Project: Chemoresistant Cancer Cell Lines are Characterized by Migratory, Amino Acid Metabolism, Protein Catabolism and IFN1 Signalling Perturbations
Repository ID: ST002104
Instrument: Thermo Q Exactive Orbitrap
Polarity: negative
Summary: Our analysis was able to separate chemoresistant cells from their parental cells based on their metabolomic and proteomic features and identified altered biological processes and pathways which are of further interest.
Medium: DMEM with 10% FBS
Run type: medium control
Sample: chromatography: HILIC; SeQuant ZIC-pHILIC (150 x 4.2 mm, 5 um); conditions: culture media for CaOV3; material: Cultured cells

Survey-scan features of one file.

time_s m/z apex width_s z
938 405.8434 2.9e6 5 -
939 343.8785 7.4e6 5 -
939 396.8595 4.5e6 6 1
939 652.7861 4.3e6 9 -
939 500.8149 4.0e6 5 -
940 376.8643 4.8e6 5 -
940 758.7516 3.5e6 6 -
941 100.0013 2.8e6 7 -
942 125.8995 1.2e7 92 -
943 117.0190 5.5e6 12 -
943 610.8223 4.3e6 32 -
944 506.8308 4.3e7 42 -
944 546.8205 1.5e7 42 -
944 401.8699 9.6e6 38 -
944 183.9835 3.4e6 34 -
945 718.7590 1.4e7 36 1
945 271.9372 4.1e6 20 -
945 736.7965 3.2e6 31 -
945 295.4048 2.8e6 42 -
945 599.8318 2.8e6 34 -
946 844.7236 4.1e6 26 -
946 696.7749 3.7e6 29 -
947 100.9853 7.7e7 12 -
947 356.9032 1.6e7 48 -
947 440.8861 1.4e7 44 1
947 908.7052 6.6e6 34 -
947 295.9060 5.5e6 44 -
947 229.9347 4.6e6 48 -
947 537.8313 4.6e6 32 -
948 347.8850 7.9e7 40 1
948 930.6877 1.4e7 36 -
948 389.8761 1.2e7 38 -
948 559.8125 1.2e7 34 -
948 104.0350 9.9e6 6 -
948 176.8169 6.7e6 18 -
948 205.9654 5.5e6 23 -
948 802.7402 4.2e6 31 -
948 897.7040 3.1e6 28 -
948 612.7950 4.6e7 39 -
948 824.7233 3.3e7 37 1
948 140.9778 1.4e7 63 -
948 178.8148 1.2e7 17 -
948 1014.6693 7.0e6 34 -
948 1036.6511 4.6e6 30 -
948 791.7401 4.1e6 27 -
948 188.0172 3.0e6 10 -
949 400.8668 1.6e8 43 -
949 144.9751 6.9e7 52 -
949 122.9673 4.8e7 63 -
949 484.8491 2.9e7 43 1
949 462.8675 1.0e7 39 -
949 348.3867 7.2e6 38 -
949 590.8134 7.0e6 38 1
949 180.8126 6.0e6 17 -
949 738.7574 6.0e6 34 1
949 621.8135 4.7e6 31 -
949 325.9034 3.5e6 40 -
949 674.7951 3.4e6 31 -
949 643.7956 2.8e6 34 -
949 127.8970 2.8e6 92 -
950 568.8314 7.9e6 36 -
950 526.8378 7.0e6 36 -
950 368.3827 5.5e6 38 -
950 1098.6513 3.3e6 34 -
951 184.9676 4.5e7 64 -
951 250.9392 4.5e6 55 -
951 694.8053 3.7e6 29 -
951 630.8318 3.2e6 25 -
952 378.8851 2.4e7 43 -
952 336.8948 9.0e6 40 -
952 665.7767 8.8e6 32 -
952 613.7980 4.0e6 35 1
952 663.8046 3.3e6 25 -
952 246.9419 3.1e6 48 -
952 524.8674 3.0e6 38 -
953 495.8402 3.7e6 31 -
954 431.8671 9.0e6 34 -
954 632.7946 6.0e6 34 -
954 557.8405 3.6e6 31 -
955 294.9029 1.4e8 49 -
955 334.8954 1.1e8 46 1
955 100.9853 7.5e7 14 -
955 367.8809 5.7e7 38 1
955 440.8593 3.6e7 45 -
955 145.9833 5.6e6 62 -
955 601.8040 4.3e6 30 -
955 420.8776 3.9e6 37 -
955 760.7508 3.2e6 20 -
955 641.8228 3.0e6 28 -
956 228.9313 1.7e8 53 -
956 188.9389 1.3e8 57 1
956 312.9136 3.8e7 50 -
956 272.9212 2.7e7 54 -
956 268.9238 1.8e7 52 -
956 685.7758 8.0e6 32 -
956 473.8584 6.3e6 33 -
956 654.7863 5.5e6 29 -
957 166.9570 4.6e7 63 -
957 314.8994 7.8e6 37 -
957 747.7874 2.8e6 18 -
958 771.7405 4.4e6 35 -
958 401.3686 6.5e6 35 -
959 579.8116 9.2e6 34 1
959 402.8703 3.3e6 42 -
959 442.8613 3.0e6 37 -
959 230.9356 3.0e6 49 -
960 162.9597 9.2e7 58 -
960 453.8490 6.0e6 37 -
961 507.8341 3.3e6 38 -
962 206.9495 4.2e7 58 -
962 515.8491 4.9e6 39 -
964 652.8195 2.8e6 13 -
967 228.9548 3.9e6 59 -
969 504.8585 3.2e6 31 -
979 264.9079 5.2e6 25 -
979 376.8642 4.1e6 14 -
979 323.8825 3.2e6 17 -
980 260.9979 5.8e6 14 1
980 436.8435 5.4e6 19 -
981 370.8717 4.7e6 23 -
981 330.8795 3.8e6 25 -
981 366.9619 3.6e6 13 -
982 239.0162 7.4e6 14 1
982 158.9437 5.4e6 32 -
982 96.9693 4.6e6 46 -
983 224.9154 6.9e6 29 -
1000 136.8625 2.6e7 45 -
1000 133.0139 5.0e6 11 1
1001 134.8651 7.3e7 43 -
1001 123.9017 1.7e7 92 1
1001 138.8598 3.4e6 40 -
1005 132.8675 6.1e7 48 -
1005 223.7978 2.5e7 140 1
1005 221.8001 1.7e7 139 -
1005 118.8967 3.6e6 240 -
1006 214.8321 5.8e6 67 -
1006 212.8342 4.8e6 68 -
1006 227.7931 3.8e6 134 -
1016 116.8992 1.5e7 256 -
1016 314.7282 7.0e6 97 -
1017 232.7634 4.9e7 69 -
1017 114.9015 1.9e7 255 -
1017 310.7326 4.7e6 91 -
1018 312.7304 8.6e6 94 -
1018 234.7609 3.7e7 68 -
1025 96.9693 3.3e6 6 -
1027 230.7658 2.7e7 70 -
1027 236.7585 1.3e7 68 -
1027 332.6593 5.2e6 52 -
1027 330.6617 4.9e6 53 -
1027 334.6569 3.5e6 51 -
1031 96.9693 3.0e6 12 -
1035 179.0557 3.3e7 13 1
1039 292.7666 1.1e7 207 -
1043 96.9694 2.8e6 14 -
1045 296.7623 1.2e7 203 -
1045 214.7975 7.2e6 78 -
1045 212.7998 4.6e6 79 -
1048 100.9853 4.3e6 9 -
1050 294.7644 1.8e7 211 -
1050 216.7951 3.8e6 79 -
1050 298.7602 3.1e6 210 -
1068 95.9855 2.8e6 10 -
1073 95.9854 4.1e6 6 -
1088 220.8867 4.1e6 66 -
1089 205.8318 3.8e7 227 -
1091 95.9855 5.8e6 17 -
1097 374.7721 3.1e6 41 1
1098 95.9854 6.4e6 15 -
1099 292.8269 3.5e6 42 -
1100 236.8606 2.6e7 46 1
1100 336.8169 7.8e6 43 -
1100 154.9151 6.5e6 51 -
1100 298.8609 6.2e6 46 -
1101 160.9490 4.0e7 79 -
1102 116.9593 3.3e7 81 -
1102 436.7726 4.4e6 40 -
1102 162.9472 2.9e6 78 -
1103 139.9752 1.3e7 79 1
1105 216.9153 3.7e6 52 -
1106 238.8586 5.6e6 45 -
1107 398.8168 4.1e6 42 1
1108 198.9049 1.3e7 52 -
1108 260.9051 6.6e6 55 -
1111 95.9854 6.1e6 26 -
1121 96.9598 4.1e6 4 -
1124 228.9751 4.7e6 15 1
1125 191.0193 5.5e7 15 1
1127 207.8296 1.6e7 227 -
1128 134.9157 1.7e7 12 -
1128 190.8821 7.5e6 13 -
1128 272.8271 4.8e6 13 -
1129 96.9598 2.3e7 12 -
1130 196.9160 3.5e6 13 -
1131 203.8340 3.3e7 227 -
1178 232.7634 2.4e7 116 -
1178 234.7610 1.8e7 115 -
1178 230.7658 1.3e7 115 -
1178 236.7585 6.6e6 115 -
1188 214.7975 5.1e6 123 -
